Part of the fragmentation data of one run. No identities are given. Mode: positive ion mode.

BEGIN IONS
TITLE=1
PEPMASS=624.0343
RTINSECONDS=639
477.9908 5
540.0066 12
558.0137 7
622.0294 100
END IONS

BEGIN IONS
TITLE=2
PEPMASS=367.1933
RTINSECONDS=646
95.0145 6
97.9669 10
105.0022 9
119.0862 8
131.0833 4
133.0310 8
142.9774 6
151.0054 4
168.0364 4
179.0388 5
183.0245 4
192.0433 5
207.0703 6
209.0491 6
231.0683 8
246.1351 4
249.0827 5
259.0932 7
267.0851 6
271.1047 4
277.1033 5
281.1687 8
289.1148 7
295.1750 6
307.1627 4
317.1974 4
351.2207 4
367.1938 100
END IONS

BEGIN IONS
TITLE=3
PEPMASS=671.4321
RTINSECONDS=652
343.1932 11
367.1941 100
368.1974 29
369.2027 5
END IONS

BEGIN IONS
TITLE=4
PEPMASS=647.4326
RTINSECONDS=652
327.2170 7
343.1938 100
344.1979 18
361.2048 21
362.2083 7
367.1946 42
368.1959 12
END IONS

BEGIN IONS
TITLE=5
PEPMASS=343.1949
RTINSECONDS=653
105.0683 7
107.0822 7
109.1026 7
110.9743 13
111.9824 8
145.0313 7
161.1301 7
163.1478 7
165.0263 7
166.0343 7
183.0360 8
183.0731 7
205.0558 10
209.0801 9
225.1194 8
229.0786 7
239.0878 9
245.0840 7
305.2158 7
319.1922 52
320.1932 12
321.1980 9
321.2253 16
325.1878 10
328.2093 7
337.2031 59
338.2074 18
343.1955 100
END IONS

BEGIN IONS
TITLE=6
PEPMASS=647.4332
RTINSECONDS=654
327.2153 12
343.1939 83
344.1987 19
361.2032 21
362.2057 7
367.1934 100
368.1953 25
369.2023 6
385.2048 5
629.4503 5
END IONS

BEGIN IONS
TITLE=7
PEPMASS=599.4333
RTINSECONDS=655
319.1942 96
320.1985 20
321.2150 4
322.2265 6
337.2053 100
338.2072 29
339.2040 4
343.1976 13
355.2164 11
356.2239 5
361.2090 7
543.3399 5
544.3527 5
END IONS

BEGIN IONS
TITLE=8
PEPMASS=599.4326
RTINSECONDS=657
104.1054 4
286.0081 5
303.2218 5
319.1936 87
320.1973 25
337.2048 100
338.2093 24
343.1969 13
344.1966 6
345.2005 7
355.2133 7
361.2090 9
464.9582 4
484.1629 4
513.0513 5
END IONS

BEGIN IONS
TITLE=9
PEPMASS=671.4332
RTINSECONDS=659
327.2150 5
343.1927 12
361.1970 6
367.1935 100
368.1979 25
369.2032 8
385.2078 6
653.4464 4
END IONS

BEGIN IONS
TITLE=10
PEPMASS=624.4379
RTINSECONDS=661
343.1925 26
344.1949 8
361.2032 8
477.9906 5
540.0035 14
558.0148 5
622.0289 100
END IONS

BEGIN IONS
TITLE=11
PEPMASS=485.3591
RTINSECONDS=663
128.0239 8
131.0045 9
133.0398 7
133.0995 10
141.0657 7
149.0932 8
187.0309 7
203.1890 8
269.0971 8
270.0870 8
273.0979 9
274.0262 7
287.2346 8
289.2856 9
312.9906 7
319.1934 14
321.1694 8
327.1067 9
337.2053 15
339.2165 8
343.1942 26
362.9008 11
367.1975 10
369.2114 25
378.9565 8
464.7865 11
483.3883 8
485.3602 100
END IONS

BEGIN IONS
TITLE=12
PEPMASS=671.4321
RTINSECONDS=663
107.0820 4
109.1027 4
159.1128 8
175.1479 8
228.1297 4
233.0376 4
251.1057 5
301.1475 4
305.0802 4
327.2300 8
329.1980 5
337.1985 5
343.1928 45
344.1960 7
352.2190 5
353.2349 7
361.1981 7
367.1924 92
368.1968 31
369.2087 100
370.2104 13
371.2125 6
387.2169 6
391.2272 5
459.2297 4
494.6909 5
653.4552 7
655.4716 8
END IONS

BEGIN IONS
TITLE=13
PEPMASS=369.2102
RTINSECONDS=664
98.9751 13
103.9979 8
119.0183 12
131.0935 9
135.0734 10
139.1083 8
147.1160 13
169.0130 8
194.0625 18
203.0416 8
203.0728 13
211.0641 10
211.1495 8
223.0587 11
224.0451 8
231.0686 11
233.0805 13
259.0970 11
261.1081 10
281.1688 12
299.9918 8
317.9977 8
323.1776 9
325.2094 9
337.1922 12
353.8327 8
367.1925 41
369.2072 100
END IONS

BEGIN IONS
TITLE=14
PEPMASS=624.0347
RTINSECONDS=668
343.1919 6
477.9883 5
540.0062 17
558.0150 5
622.0295 100
624.0352 4
END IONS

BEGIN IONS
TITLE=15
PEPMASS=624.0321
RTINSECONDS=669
343.1933 6
477.9867 4
540.0052 12
558.0146 5
622.0299 100
END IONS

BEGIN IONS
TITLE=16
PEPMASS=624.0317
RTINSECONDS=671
477.9905 7
540.0050 14
558.0169 5
622.0298 100
END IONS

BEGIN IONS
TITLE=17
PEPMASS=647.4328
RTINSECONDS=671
109.1019 7
169.9977 13
184.0721 8
208.1784 7
215.1797 8
223.1077 8
239.2461 7
287.0932 8
309.1665 9
311.1711 8
320.1970 8
328.2060 8
329.2378 14
330.2065 8
343.1924 100
344.1978 38
345.2101 67
346.2133 16
361.1987 21
363.2198 13
367.1952 57
368.1957 20
369.2055 30
387.2316 12
602.4059 9
631.4789 7
644.0186 9
645.4218 8
END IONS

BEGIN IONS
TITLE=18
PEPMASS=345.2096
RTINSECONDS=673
60.0451 5
105.0001 5
110.9723 12
124.9907 6
151.0631 6
153.0733 5
154.0318 9
159.0250 6
169.1190 6
172.0337 11
189.1725 6
195.0729 7
207.0723 5
229.1168 8
231.0731 5
235.1008 5
238.0745 6
242.0896 5
247.0988 8
256.1325 7
283.1201 9
287.2414 8
313.2090 9
314.2136 10
315.2185 6
332.2202 9
343.1944 33
345.2077 100
END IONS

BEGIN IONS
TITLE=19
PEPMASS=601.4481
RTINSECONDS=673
343.1919 20
344.2066 6
345.2094 100
346.2124 31
347.2177 5
361.2063 5
363.2209 38
364.2233 6
END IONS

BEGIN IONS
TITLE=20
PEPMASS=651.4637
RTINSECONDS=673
329.2317 5
343.1941 20
344.1967 8
345.2096 100
346.2122 28
349.2141 4
361.2034 6
363.2202 37
364.2249 6
END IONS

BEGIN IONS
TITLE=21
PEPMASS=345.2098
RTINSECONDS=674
97.9687 6
98.9737 7
107.0842 11
110.9753 15
120.0933 6
121.0102 6
121.1058 6
123.0800 6
124.9906 9
128.9909 9
130.9990 9
133.0325 6
135.1138 8
147.0492 6
157.0760 6
157.8951 6
161.0618 8
174.1091 6
199.0850 8
247.1035 14
253.1123 8
265.1128 8
283.1188 7
303.2142 6
321.2161 10
321.2411 7
343.1977 19
345.2101 100
END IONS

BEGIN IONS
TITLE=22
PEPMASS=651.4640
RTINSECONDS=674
325.2081 4
329.2286 7
343.1917 29
344.1975 10
345.2091 100
346.2122 23
361.2043 7
363.2199 42
364.2252 10
END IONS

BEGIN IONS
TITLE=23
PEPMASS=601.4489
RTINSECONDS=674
337.1997 5
343.1936 25
344.2018 9
345.2089 100
346.2148 19
347.1838 4
347.2129 8
361.2057 7
363.2199 43
364.2234 12
543.3494 5
563.3784 4
END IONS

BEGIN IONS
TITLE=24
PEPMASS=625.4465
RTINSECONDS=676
329.2304 8
343.1948 13
345.2096 18
361.2067 6
363.2183 7
367.1968 8
368.1964 4
369.2080 11
370.2150 4
393.9626 4
413.9760 8
455.9885 5
475.9904 5
477.0034 4
477.9842 11
540.0056 14
541.0151 7
558.0113 8
622.0291 100
623.0323 46
END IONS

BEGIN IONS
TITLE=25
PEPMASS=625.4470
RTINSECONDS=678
343.1881 12
345.2109 16
346.2116 6
363.2209 10
369.2096 9
370.2149 4
387.2214 6
393.9690 5
413.9696 4
457.9808 4
477.9883 9
479.0024 4
540.0082 17
541.0045 8
542.0131 4
558.0177 8
622.0295 100
623.0310 41
END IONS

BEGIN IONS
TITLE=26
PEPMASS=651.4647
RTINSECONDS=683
135.1239 9
184.0181 9
230.1303 9
236.1501 10
289.2690 9
310.1507 13
311.1626 14
321.9838 11
324.1516 10
329.1709 9
332.1841 9
342.3115 9
343.1939 13
344.2043 10
345.2098 100
345.2932 9
346.2120 78
349.1575 9
352.2122 12
355.2568 11
363.2208 54
364.2280 22
383.0903 9
395.2241 53
396.2331 16
411.1659 9
517.2341 9
545.7618 9
END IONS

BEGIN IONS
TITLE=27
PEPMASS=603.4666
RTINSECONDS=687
305.2269 4
319.1967 4
321.2092 68
322.2104 15
323.2146 4
337.2033 5
339.2205 100
340.2223 34
345.2110 9
357.2285 42
358.2357 8
END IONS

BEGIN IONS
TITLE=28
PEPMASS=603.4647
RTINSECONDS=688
321.2091 64
322.2130 18
323.2108 5
339.2199 100
340.2251 18
357.2311 30
358.2313 7
END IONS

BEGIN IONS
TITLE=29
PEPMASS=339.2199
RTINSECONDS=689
110.9734 10
113.9748 13
120.9980 10
137.0596 9
141.9513 11
143.0060 10
148.9889 11
172.9901 10
186.0567 9
186.9890 10
201.1207 10
203.0573 11
218.9146 10
222.0922 9
229.1290 12
233.2323 14
235.0992 10
250.1198 9
295.1990 13
305.2128 10
306.2357 10
311.1696 11
319.1949 10
321.2102 60
322.2159 20
331.1258 11
334.0221 11
339.2173 100
END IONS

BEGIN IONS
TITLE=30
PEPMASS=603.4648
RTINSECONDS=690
321.2108 67
322.2144 15
339.2206 100
340.2226 20
341.2221 5
345.2120 5
357.2315 30
358.2343 7
END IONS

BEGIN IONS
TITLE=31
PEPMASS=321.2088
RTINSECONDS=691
110.9752 17
121.1009 19
125.0976 23
128.9844 28
129.9974 19
135.1236 22
137.0293 20
137.0619 18
139.1059 18
150.1328 20
155.1438 17
163.1420 17
171.0268 18
188.1283 25
194.9176 21
205.1967 23
209.1875 20
212.1194 20
219.1302 23
222.0981 21
223.1440 20
241.0287 18
256.0625 23
265.2551 19
283.1634 21
300.0262 17
301.1580 22
321.2129 100
END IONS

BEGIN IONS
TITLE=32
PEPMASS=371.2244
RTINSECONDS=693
110.1049 10
110.9707 9
128.9873 9
169.0494 10
173.0498 9
174.0650 10
184.0720 10
193.0611 12
212.0759 10
219.0759 14
225.0812 10
236.0735 9
251.0910 9
274.9198 9
285.1439 10
294.9322 11
297.9785 10
305.2301 10
321.2096 16
325.2353 11
329.0067 9
339.1629 11
339.2204 13
340.2414 9
343.2150 11
345.2079 13
369.2083 13
371.2229 100
END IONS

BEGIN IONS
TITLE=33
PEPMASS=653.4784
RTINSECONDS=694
121.1206 4
137.1317 7
327.2295 4
329.2297 6
331.2321 7
346.2204 4
351.2357 9
364.2177 5
369.2121 10
371.2237 100
372.2267 22
373.2303 8
388.6572 4
389.2376 19
390.2455 6
417.2495 4
END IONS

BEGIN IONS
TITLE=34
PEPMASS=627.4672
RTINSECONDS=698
105.9842 8
146.9842 13
149.1274 10
153.1744 9
169.1528 8
223.1167 9
265.2539 16
305.2299 13
314.1891 8
323.2394 25
334.1822 10
341.2590 16
342.2563 12
343.1874 10
345.2090 100
346.2108 21
347.2165 17
359.2650 9
363.2217 48
364.2121 19
371.2247 35
426.7305 8
511.4707 8
601.1935 9
609.4734 9
624.0384 29
625.0452 14
625.3900 8
END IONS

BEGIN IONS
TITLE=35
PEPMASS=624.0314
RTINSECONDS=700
393.9671 5
475.9928 4
477.9903 7
540.0068 13
558.0149 6
622.0286 100
END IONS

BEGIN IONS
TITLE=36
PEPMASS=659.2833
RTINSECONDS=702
213.0130 8
238.0837 10
246.0382 8
270.0903 8
280.0817 10
280.1050 10
299.8848 8
323.2132 9
336.1782 13
339.2130 12
343.6529 8
351.2269 16
354.1817 9
356.1721 9
376.2169 13
377.2427 21
378.7280 9
379.9490 8
390.9203 9
401.2980 10
415.1705 10
469.2122 12
481.2734 10
495.2179 9
576.2434 9
583.2252 8
616.2001 10
659.2872 100
END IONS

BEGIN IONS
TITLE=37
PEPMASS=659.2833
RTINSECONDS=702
113.9768 9
117.9697 9
238.0606 12
239.0644 9
252.0780 11
334.1693 8
336.1686 17
339.2185 19
351.2283 13
365.2515 10
366.2446 19
372.2148 11
375.2210 14
377.2387 46
378.2495 22
379.7590 9
380.2362 9
392.7207 9
431.9757 11
461.6768 9
461.7666 10
480.1389 9
519.3002 9
519.3456 10
597.1837 9
601.2712 8
637.3486 9
659.2836 100
END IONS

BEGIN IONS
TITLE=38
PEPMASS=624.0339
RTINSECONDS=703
477.9900 7
540.0070 15
558.0170 5
622.0287 100
END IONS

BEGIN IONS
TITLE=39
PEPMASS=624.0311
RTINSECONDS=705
475.9944 5
477.9882 5
540.0051 14
622.0281 100
END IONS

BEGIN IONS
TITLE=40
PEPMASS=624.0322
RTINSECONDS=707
393.9727 5
477.9892 6
540.0057 13
558.0174 4
622.0295 100
END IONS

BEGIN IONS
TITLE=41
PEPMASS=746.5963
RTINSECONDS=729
125.0024 7
184.0744 100
185.0732 14
265.2550 7
277.1186 6
339.2835 6
340.2303 6
344.6534 7
347.1334 8
356.8300 8
364.8827 6
379.2704 8
410.8025 7
412.2195 6
417.2534 6
422.3179 8
431.7151 6
455.2719 7
461.6554 6
469.2337 6
487.1637 6
508.7643 6
519.6813 7
528.8452 6
597.7772 6
605.5579 10
606.5444 11
692.4268 8
END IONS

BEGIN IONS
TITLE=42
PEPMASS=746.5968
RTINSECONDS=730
173.9385 9
184.0726 100
185.0770 12
185.9888 7
224.0898 7
282.2778 8
339.9258 9
340.2855 7
400.7641 8
415.1991 8
415.9578 7
419.2276 8
426.2617 8
454.0584 8
456.7724 8
464.2078 8
480.2438 8
491.4474 7
504.3345 8
538.5004 8
594.9100 8
605.3826 9
605.5461 22
606.5530 13
622.0569 8
637.9218 9
668.0627 8
746.5911 10
END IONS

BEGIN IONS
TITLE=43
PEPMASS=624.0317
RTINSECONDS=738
393.9700 4
477.9876 5
540.0051 15
558.0184 5
622.0297 100
END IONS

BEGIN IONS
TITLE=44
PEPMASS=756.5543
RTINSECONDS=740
125.0007 5
184.0731 100
264.2686 4
396.2589 5
505.3409 5
573.4789 4
697.4960 5
753.5688 5
756.5593 54
END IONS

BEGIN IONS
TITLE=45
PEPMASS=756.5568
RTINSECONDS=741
125.0011 5
184.0727 100
599.6374 5
697.4609 4
756.5543 53
END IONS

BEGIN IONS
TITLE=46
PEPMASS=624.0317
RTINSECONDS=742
475.9978 4
477.9892 8
540.0051 14
558.0149 6
622.0297 100
END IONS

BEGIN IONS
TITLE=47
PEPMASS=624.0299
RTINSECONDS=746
475.9928 4
477.9908 9
540.0044 14
558.0167 5
622.0291 100
END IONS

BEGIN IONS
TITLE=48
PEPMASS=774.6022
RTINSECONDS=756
107.0873 13
126.0565 13
135.0030 12
146.9794 11
164.0027 13
184.0727 100
186.0796 13
200.9455 13
204.0911 10
241.9752 10
264.2646 17
281.9202 11
289.8685 11
313.2022 10
325.8020 12
389.2619 10
420.3247 13
439.9170 10
449.0387 10
493.8817 11
497.7460 12
520.7803 12
534.7750 12
612.6666 10
640.2968 10
731.1586 10
770.6397 13
774.6119 24
END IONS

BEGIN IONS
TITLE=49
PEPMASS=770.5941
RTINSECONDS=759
95.0873 9
104.1075 9
145.0673 9
146.9778 14
152.1096 9
184.0721 100
185.0747 13
201.1206 9
211.0396 8
264.2674 14
265.2778 8
338.2729 9
341.3161 9
358.8594 8
406.8390 7
427.0757 8
480.7979 9
486.1059 8
499.3055 8
502.7580 11
554.7626 8
584.8801 8
623.0352 8
629.5403 8
630.0743 9
709.5019 20
710.5134 9
768.5862 13
END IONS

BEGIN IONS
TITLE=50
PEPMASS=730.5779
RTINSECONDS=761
124.9972 5
135.1187 5
184.0728 100
192.9442 5
200.9515 4
294.3074 5
307.2898 7
312.3119 5
332.8557 5
339.2878 23
339.3356 5
340.2891 8
344.2778 5
367.3143 7
392.2922 8
394.9567 5
407.7270 5
419.1873 4
469.5190 5
496.3349 6
518.9246 5
543.5420 5
544.6283 5
554.5182 5
589.5585 6
591.5629 11
593.5778 10
655.4128 6
END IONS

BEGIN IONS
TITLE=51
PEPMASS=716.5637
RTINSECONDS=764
95.0824 4
184.0717 32
252.2674 12
253.2753 7
254.2490 4
264.2689 100
265.2704 26
272.2499 9
282.2820 12
316.8722 4
506.4892 15
518.4911 23
519.4929 10
520.5040 12
536.5027 11
537.4977 9
571.3808 4
698.5557 13
699.5470 9
END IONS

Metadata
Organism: Mus musculus
MS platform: maXis
Preparation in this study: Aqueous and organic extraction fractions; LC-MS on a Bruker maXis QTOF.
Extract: aqueous
Project: Mouse dataset
Tags: Mouse
